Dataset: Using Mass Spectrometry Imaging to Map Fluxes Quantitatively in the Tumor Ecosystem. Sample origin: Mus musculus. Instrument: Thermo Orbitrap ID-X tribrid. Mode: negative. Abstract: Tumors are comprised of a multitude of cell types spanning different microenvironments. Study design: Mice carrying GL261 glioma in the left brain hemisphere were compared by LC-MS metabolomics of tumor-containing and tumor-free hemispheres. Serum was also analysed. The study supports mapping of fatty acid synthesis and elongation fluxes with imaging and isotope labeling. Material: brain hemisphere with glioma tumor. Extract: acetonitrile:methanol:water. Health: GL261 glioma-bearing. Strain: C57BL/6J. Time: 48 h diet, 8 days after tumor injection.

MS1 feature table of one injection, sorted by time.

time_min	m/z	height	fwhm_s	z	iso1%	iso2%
3.74	354.960	2.1e3	21	-	-	-
3.74	546.938	1.9e3	12	-	-	-
3.77	116.927	1.0e4	19	-	-	-
3.77	134.036	6.4e3	10	-	-	-
3.77	260.036	5.2e3	34	-	-	-
3.77	105.019	4.7e3	10	-	-	-
3.77	156.006	3.9e3	6	-	-	-
3.77	126.904	2.9e3	47	-	-	-
3.77	101.023	2.6e3	31	-	-	-
3.77	111.008	2.6e3	34	-	-	-
3.77	365.036	1.9e3	12	-	-	-
3.80	191.020	3.5e4	13	-	-	-
3.80	276.932	8.7e3	29	-	-	-
3.80	166.052	7.9e3	32	-	-	-
3.80	130.931	7.3e3	26	-	-	-
3.80	151.025	5.9e3	12	-	-	-
3.80	112.984	4.3e3	66	-	-	-
3.80	255.229	4.0e3	15	-	-	-
3.80	96.976	3.5e3	71	-	-	-
3.80	75.962	3.2e3	57	-	-	-
3.80	100.986	3.2e3	10	-	-	-
3.80	522.238	3.1e3	32	-	-	-
3.80	383.047	3.0e3	15	-	-	-
3.80	253.032	2.8e3	36	-	-	-
3.80	168.050	2.8e3	23	-	-	-
3.80	723.358	2.7e3	15	-	-	-
3.80	143.108	2.6e3	110	-	-	-
3.80	108.020	2.2e3	17	-	-	-
3.80	257.026	1.8e3	29	-	-	-
3.84	152.996	1.6e4	8	-	-	-
3.84	717.691	1.3e4	17	3	95	-
3.84	145.014	1.2e4	17	1	6	-
3.84	718.360	8.0e3	13	-	-	-
3.84	130.087	7.9e3	8	-	-	-
3.84	130.023	4.2e3	40	-	-	-
3.84	78.958	4.1e3	11	-	-	-
3.84	101.061	4.1e3	47	-	-	-
3.84	134.894	3.7e3	15	-	-	-
3.84	708.008	3.4e3	6	-	-	-
3.84	99.020	3.0e3	57	-	-	-
3.84	715.371	2.3e3	15	-	-	-
3.84	116.025	2.1e3	34	-	-	-
3.84	277.931	1.7e3	27	-	-	-
3.87	152.029	3.0e4	8	1	10	26
3.87	78.959	2.6e4	10	-	-	-
3.87	153.033	1.4e4	13	-	-	-
3.87	156.006	1.2e4	8	-	-	-
3.87	142.999	5.0e3	25	-	-	-
3.87	96.970	4.7e3	8	-	-	-
3.87	96.985	4.1e3	24	-	-	-
3.87	93.019	3.7e3	13	-	-	-
3.87	714.706	2.6e3	11	3	104	-
3.87	345.023	2.6e3	11	-	-	-
3.87	348.033	2.1e3	13	-	-	-
3.90	136.891	6.4e3	8	-	-	-
3.90	707.680	5.6e3	24	3	106	-
3.90	197.040	3.0e3	11	-	-	-
3.90	87.045	2.4e3	17	-	-	-
3.90	713.363	2.3e3	24	3	77	-
3.90	716.705	2.0e3	15	-	-	-
3.90	631.797	1.8e3	9	2	77	-
3.93	155.039	6.2e3	11	-	-	-
3.93	78.744	4.5e3	19	-	-	-
3.93	78.706	3.9e3	15	-	-	-
3.93	715.710	3.7e3	11	3	81	-
3.93	78.706	2.9e3	17	-	-	-
3.93	214.022	2.8e3	15	-	-	-
3.93	78.743	2.8e3	15	-	-	-
3.93	78.781	2.7e3	17	-	-	-
3.93	720.725	2.6e3	13	-	-	-
3.93	109.024	2.2e3	13	-	-	-
3.93	624.787	2.1e3	21	-	-	-
3.96	154.036	1.4e4	13	-	-	-
3.96	125.900	7.4e3	11	-	-	-
3.96	135.895	6.8e3	7	-	-	-
3.96	714.369	3.2e3	9	-	-	-
3.96	152.023	2.3e3	13	-	-	-
3.96	98.967	1.8e3	8	-	-	-
3.96	721.391	1.8e3	17	-	-	-
3.96	196.065	1.8e3	7	-	-	-
3.99	136.892	2.8e4	7	-	-	-
3.99	93.001	1.9e4	26	-	-	-
3.99	108.020	1.2e4	17	-	-	-
3.99	717.695	9.6e3	15	-	-	-
3.99	71.014	8.0e3	9	-	-	-
3.99	142.999	7.3e3	7	-	-	-
3.99	342.567	5.5e3	9	2	25	-
3.99	131.091	5.1e3	11	-	-	-
3.99	152.028	3.7e3	21	-	-	-
3.99	719.030	3.1e3	11	-	-	-
3.99	345.076	3.0e3	9	-	-	-
3.99	720.053	2.3e3	15	1	62	-
3.99	156.043	1.9e3	15	-	-	-
3.99	202.109	1.9e3	13	-	-	-
4.02	178.072	1.0e4	15	-	-	-
4.02	132.868	8.1e3	11	-	-	-
4.02	625.290	2.7e3	31	-	-	-
4.02	187.003	2.4e3	15	-	-	-
4.02	686.139	2.1e3	17	-	-	-
4.02	152.048	1.9e3	15	-	-	-
4.06	116.072	4.0e3	18	-	-	-
4.06	160.125	3.8e3	16	-	-	-
4.06	710.024	3.0e3	22	-	-	-
4.06	158.119	2.4e3	13	-	-	-
4.06	715.375	2.0e3	17	-	-	-
4.06	632.048	1.8e3	37	-	-	-
4.09	105.019	1.5e4	22	-	-	-
4.09	160.098	3.1e3	15	-	-	-
4.09	92.928	2.5e3	5	-	-	-
4.09	289.056	2.1e3	13	-	-	-
4.09	350.109	2.0e3	24	-	-	-
4.12	78.959	3.1e4	18	-	-	-
4.12	152.996	2.4e4	18	1	9	-
4.12	156.006	1.7e4	16	-	-	-
4.12	91.031	1.7e4	18	-	-	-
4.12	226.991	1.5e4	11	1	22	62
4.12	125.900	8.8e3	9	-	-	-
4.12	173.495	8.5e3	49	-	-	-
4.12	140.986	7.1e3	39	-	-	-
4.12	102.056	5.4e3	35	-	-	-
4.12	130.023	4.6e3	18	-	-	-
4.12	108.029	4.1e3	24	-	-	-
4.12	625.039	3.5e3	31	2	41	-
4.12	94.925	2.8e3	14	-	-	-
4.12	196.065	2.7e3	7	-	-	-
4.12	144.103	2.5e3	13	-	-	-
4.12	167.836	2.4e3	11	-	-	-
4.12	330.049	2.1e3	16	-	-	-
4.12	204.115	2.0e3	18	-	-	-
4.12	125.064	1.8e3	9	-	-	-
4.15	276.104	2.4e4	13	1	22	-
4.15	208.935	2.0e4	11	-	-	-
4.15	268.070	1.3e4	13	-	-	-
4.15	273.087	8.9e3	11	-	-	-
4.15	614.536	8.8e3	13	-	-	-
4.15	576.148	8.3e3	11	1	53	-
4.15	571.129	7.0e3	9	-	-	-
4.15	540.170	6.4e3	7	-	-	-
4.15	149.045	6.1e3	11	-	-	-
4.15	102.020	5.7e3	45	-	-	-
4.15	581.166	5.1e3	9	-	-	-
4.15	242.044	4.9e3	11	-	-	-
4.15	325.032	4.6e3	9	-	-	-
4.15	819.388	4.5e3	9	3	152	-
4.15	127.897	4.4e3	62	-	-	-
4.15	535.155	4.1e3	11	-	-	-
4.15	621.545	4.1e3	9	-	-	-
4.15	83.014	3.8e3	56	-	-	-
4.15	169.098	3.6e3	45	-	-	-
4.15	197.040	3.6e3	22	-	-	-
4.15	208.983	3.4e3	13	-	-	-
4.15	156.946	3.1e3	16	-	-	-
4.15	542.180	3.0e3	9	-	-	-
4.15	578.157	2.9e3	7	-	-	-
4.15	171.139	2.7e3	47	-	-	-
4.15	74.991	2.7e3	20	-	-	-
4.15	294.179	2.6e3	18	-	-	-
4.15	307.054	2.5e3	9	-	-	-
4.15	245.054	2.4e3	7	-	-	-
4.15	543.183	2.4e3	7	-	-	-
4.15	134.074	2.3e3	15	-	-	-
4.15	188.093	2.1e3	14	-	-	-
4.15	178.064	2.1e3	11	-	-	-
4.15	124.040	2.0e3	29	-	-	-
4.15	538.165	1.9e3	7	-	-	-
4.15	716.036	1.9e3	15	-	-	-
4.15	161.009	1.9e3	62	-	-	-
4.17	308.067	3.6e4	11	1	25	34
4.17	98.967	1.5e4	11	-	-	-
4.17	307.064	9.8e3	11	-	-	-
4.17	306.060	9.0e3	13	-	-	-
4.17	173.496	8.7e3	14	-	-	-
4.17	132.900	8.3e3	14	-	-	-
4.17	92.928	7.9e3	7	-	-	-
4.17	114.936	6.7e3	75	-	-	-
4.17	134.892	4.6e3	24	-	-	-
4.17	576.142	4.4e3	13	-	-	-
4.17	311.077	4.1e3	11	-	-	-
4.17	165.040	3.5e3	13	-	-	-
4.17	235.120	3.4e3	7	-	-	-
4.17	189.004	3.4e3	24	-	-	-
4.17	579.160	2.8e3	11	-	-	-
4.17	309.061	2.7e3	11	-	-	-
4.17	624.791	2.6e3	11	-	-	-
4.17	508.174	2.2e3	11	-	-	-
4.17	68.023	2.0e3	13	-	-	-
4.17	117.001	1.7e3	32	-	-	-
4.20	191.020	3.7e4	22	-	-	-
4.20	123.902	2.8e4	85	-	-	-
4.20	112.988	1.3e4	22	1	9	-
4.20	125.900	1.2e4	15	-	-	-
4.20	134.865	1.2e4	5	-	-	-
4.20	210.932	1.2e4	22	-	-	-
4.20	71.014	1.1e4	13	-	-	-
4.20	178.073	1.0e4	9	-	-	-
4.20	190.036	9.5e3	29	-	-	-
4.20	176.067	9.3e3	9	-	-	-
4.20	87.009	8.7e3	52	-	-	-
4.20	177.070	8.6e3	9	-	-	-
4.20	125.899	7.8e3	22	-	-	-
4.20	134.036	7.2e3	33	-	-	-
4.20	175.063	6.8e3	9	-	-	-
4.20	78.967	5.8e3	37	-	-	-
4.20	286.912	5.4e3	18	-	-	-
4.20	116.934	4.0e3	35	-	-	-
4.20	93.019	3.9e3	18	-	-	-
4.20	169.834	3.8e3	15	-	-	-
4.20	148.015	3.7e3	18	-	-	-
4.20	233.013	3.7e3	16	-	-	-
4.20	245.007	3.6e3	22	-	-	-
4.20	819.380	3.6e3	11	3	190	-
4.20	253.217	3.5e3	41	-	-	-
4.20	173.057	3.2e3	9	-	-	-
4.20	615.035	2.9e3	24	-	-	-
4.20	105.044	2.7e3	52	-	-	-
4.20	312.070	2.7e3	9	-	-	-
4.20	575.140	2.6e3	7	-	-	-
4.20	162.982	2.5e3	35	-	-	-
4.20	138.890	2.3e3	13	-	-	-
4.20	313.074	2.1e3	9	-	-	-
4.20	399.076	2.0e3	11	-	-	-
4.20	153.868	1.9e3	18	-	-	-
4.20	211.996	1.8e3	14	-	-	-
4.20	397.079	1.8e3	11	-	-	-
4.24	111.009	2.5e4	56	1	8	-
4.24	149.045	2.3e4	9	-	-	-
4.24	230.006	2.3e4	16	-	-	-
4.24	135.895	2.0e4	20	1	5	29
4.24	134.865	1.7e4	16	-	-	-
4.24	119.035	1.2e4	7	-	-	-
4.24	232.013	1.1e4	18	-	-	-
4.24	138.040	7.8e3	9	-	-	-
4.24	232.003	7.6e3	18	-	-	-
4.24	187.097	7.3e3	9	-	-	-
4.24	614.284	6.2e3	18	2	116	-
4.24	215.006	5.8e3	14	-	-	-
4.24	232.032	4.7e3	13	-	-	-
4.24	167.837	4.3e3	11	-	-	-
4.24	174.956	3.9e3	20	-	-	-
4.24	132.030	3.8e3	9	-	-	-
4.24	237.025	3.4e3	14	-	-	-
4.24	217.003	2.7e3	18	-	-	-
4.24	129.056	2.6e3	11	-	-	-
4.24	230.997	2.5e3	16	-	-	-
4.24	314.905	2.4e3	16	-	-	-
4.24	130.957	2.4e3	16	-	-	-
4.24	288.778	2.2e3	13	-	-	-
4.24	133.052	1.9e3	7	-	-	-
4.27	235.014	3.1e4	16	-	-	-
4.27	231.010	1.1e4	18	-	-	-
4.27	129.018	1.1e4	7	-	-	-
4.27	96.969	7.9e3	9	-	-	-
4.27	136.890	7.8e3	9	-	-	-
4.27	136.863	7.5e3	16	-	-	-
4.27	187.061	7.3e3	7	-	-	-
4.27	99.008	5.9e3	30	-	-	-
4.27	135.028	4.7e3	13	-	-	-
4.27	621.296	4.3e3	16	2	64	-
4.27	142.997	3.9e3	11	-	-	-
4.27	209.934	3.0e3	18	-	-	-
4.27	226.009	3.0e3	9	-	-	-
4.27	160.842	1.8e3	13	-	-	-
4.27	341.072	1.8e3	7	-	-	-
4.30	142.998	3.0e4	18	1	6	-
4.30	132.868	2.4e4	16	-	-	-
4.30	95.980	2.3e4	7	-	-	-
4.30	136.033	2.3e4	13	-	-	-
4.30	138.040	2.2e4	11	1	17	-
4.30	92.928	1.6e4	9	-	-	-
4.30	94.925	1.3e4	11	-	-	-
4.30	90.027	1.2e4	9	-	-	-
4.30	195.811	1.0e4	15	-	-	-
4.30	196.065	7.7e3	15	-	-	-
4.30	199.805	7.4e3	15	-	-	-
4.30	163.060	5.4e3	9	-	-	-
4.30	124.988	4.8e3	13	-	-	-
4.30	179.029	3.6e3	26	-	-	-
4.30	248.054	3.1e3	15	-	-	-
4.30	243.017	2.8e3	9	-	-	-
4.33	179.055	1.9e4	7	-	-	-
4.33	92.033	1.3e4	6	-	-	-
4.33	331.070	1.1e4	11	-	-	-
4.33	246.057	1.0e4	16	-	-	-
4.33	134.866	9.0e3	17	-	-	-
4.33	614.538	6.2e3	15	-	-	-
4.33	312.908	6.1e3	15	-	-	-
4.33	163.025	5.2e3	9	-	-	-
4.33	320.994	3.6e3	11	-	-	-
4.33	234.010	3.2e3	16	-	-	-
4.33	201.035	3.1e3	8	-	-	-
4.33	327.057	3.1e3	13	-	-	-
4.33	330.919	2.3e3	16	-	-	-
4.33	330.068	2.1e3	15	-	-	-
4.33	288.909	1.8e3	22	-	-	-
4.36	181.029	8.0e3	6	-	-	-
4.36	199.038	7.0e3	9	-	-	-
4.36	215.033	3.0e3	11	-	-	-
4.36	279.049	1.8e3	8	-	-	-
4.39	134.047	7.9e3	30	-	-	-
4.39	116.025	2.4e3	38	-	-	-
4.39	305.081	2.0e3	11	-	-	-
4.42	111.009	2.5e4	19	-	-	-
4.42	190.036	1.2e4	25	1	10	-
4.42	102.020	5.6e3	21	-	-	-
4.42	80.965	2.8e3	32	-	-	-
4.42	372.971	2.5e3	23	-	-	-
4.42	189.040	2.4e3	13	-	-	-
4.42	209.067	2.4e3	10	-	-	-
4.42	169.081	2.2e3	11	-	-	-
4.45	181.029	1.7e4	8	1	16	20
4.45	91.031	1.5e4	32	-	-	-
4.45	128.035	1.2e4	81	-	-	-
4.45	71.014	1.0e4	29	-	-	-
4.45	260.036	7.7e3	57	-	-	-
4.45	134.036	7.1e3	61	-	-	-
4.45	99.926	7.0e3	10	-	-	-
4.45	272.883	6.3e3	25	-	-	-
4.45	195.906	4.3e3	44	-	-	-
4.45	178.051	4.1e3	127	-	-	-
4.45	709.019	3.5e3	19	-	-	-
4.45	148.041	3.5e3	10	-	-	-
4.45	211.040	3.2e3	10	-	-	-
4.45	340.071	3.1e3	8	-	-	-
4.45	253.031	2.8e3	46	-	-	-
4.45	365.036	2.6e3	11	-	-	-
4.45	361.007	2.5e3	15	-	-	-
4.45	371.083	2.2e3	17	-	-	-
4.45	347.025	2.0e3	13	-	-	-
4.49	194.906	3.4e4	35	-	-	-
4.49	236.005	1.0e4	59	1	12	-
4.49	112.988	9.2e3	17	-	-	-
4.49	77.970	8.2e3	17	-	-	-
4.49	157.123	7.7e3	56	-	-	-
4.49	78.967	6.1e3	19	-	-	-
4.49	92.022	6.1e3	8	-	-	-
4.49	383.047	5.7e3	25	1	23	-
4.49	322.009	5.1e3	11	-	-	-
4.49	100.986	4.3e3	15	-	-	-
4.49	258.921	3.1e3	63	-	-	-
4.49	175.072	2.6e3	13	-	-	-
4.49	114.020	1.9e3	117	-	-	-
4.49	354.960	1.9e3	15	-	-	-
4.49	283.030	1.8e3	11	-	-	-
4.52	95.980	3.3e4	50	-	-	-
4.52	209.030	2.0e4	23	-	-	-
4.52	101.024	1.8e4	58	-	-	-
4.52	88.040	8.4e3	91	-	-	-
4.52	130.931	7.5e3	15	-	-	-
4.52	222.098	7.2e3	13	-	-	-
4.52	194.940	5.6e3	21	-	-	-
4.52	603.784	5.6e3	12	2	109	-
4.52	401.058	4.6e3	36	-	-	-
4.52	805.383	3.7e3	17	3	77	-
4.52	390.981	2.4e3	61	-	-	-
4.55	75.962	1.8e4	158	-	-	-
4.55	91.021	1.4e4	8	-	-	-
4.55	604.034	5.4e3	13	2	52	-
4.55	257.083	5.3e3	11	-	-	-
4.55	255.076	4.8e3	13	-	-	-
4.55	102.056	4.7e3	13	-	-	-
4.55	155.947	4.3e3	12	-	-	-
4.55	99.020	4.0e3	47	-	-	-
4.55	256.080	4.0e3	13	-	-	-
4.55	170.997	3.7e3	46	-	-	-
4.55	254.073	2.6e3	10	-	-	-
4.55	93.973	1.9e3	55	-	-	-
4.58	83.025	1.2e4	89	-	-	-
4.58	93.019	5.0e3	25	-	-	-
4.58	100.986	4.5e3	10	-	-	-
4.58	116.050	4.2e3	11	-	-	-
4.58	92.026	3.7e3	76	-	-	-
4.61	257.026	2.4e3	50	-	-	-
4.65	126.905	2.5e4	116	-	-	-
4.65	250.105	1.1e4	11	-	-	-
4.65	116.050	1.1e4	10	-	-	-
4.65	123.045	1.1e4	8	-	-	-
4.65	249.102	9.4e3	11	-	-	-
4.65	114.936	7.8e3	23	-	-	-
4.65	125.899	7.6e3	35	-	-	-
4.65	604.035	6.3e3	11	-	-	-
4.65	251.109	6.2e3	11	-	-	-
4.65	247.095	6.0e3	11	-	-	-
4.65	603.785	6.0e3	10	-	-	-
4.65	296.082	5.5e3	11	-	-	-
4.65	294.076	5.2e3	11	-	-	-
4.65	295.079	5.0e3	11	-	-	-
4.65	102.056	4.5e3	11	-	-	-
4.65	110.036	4.5e3	10	-	-	-
4.65	105.936	3.9e3	15	-	-	-
4.65	293.072	3.8e3	11	-	-	-
4.65	246.092	3.5e3	10	-	-	-
4.65	152.996	3.2e3	8	-	-	-
4.65	377.048	3.2e3	13	-	-	-
4.65	264.060	3.0e3	11	-	-	-
4.65	142.066	2.9e3	13	-	-	-
4.65	245.088	2.8e3	10	-	-	-
4.65	292.069	2.7e3	11	-	-	-
4.65	93.009	2.3e3	64	-	-	-
4.65	114.030	2.3e3	11	-	-	-
4.65	89.941	2.2e3	36	-	-	-
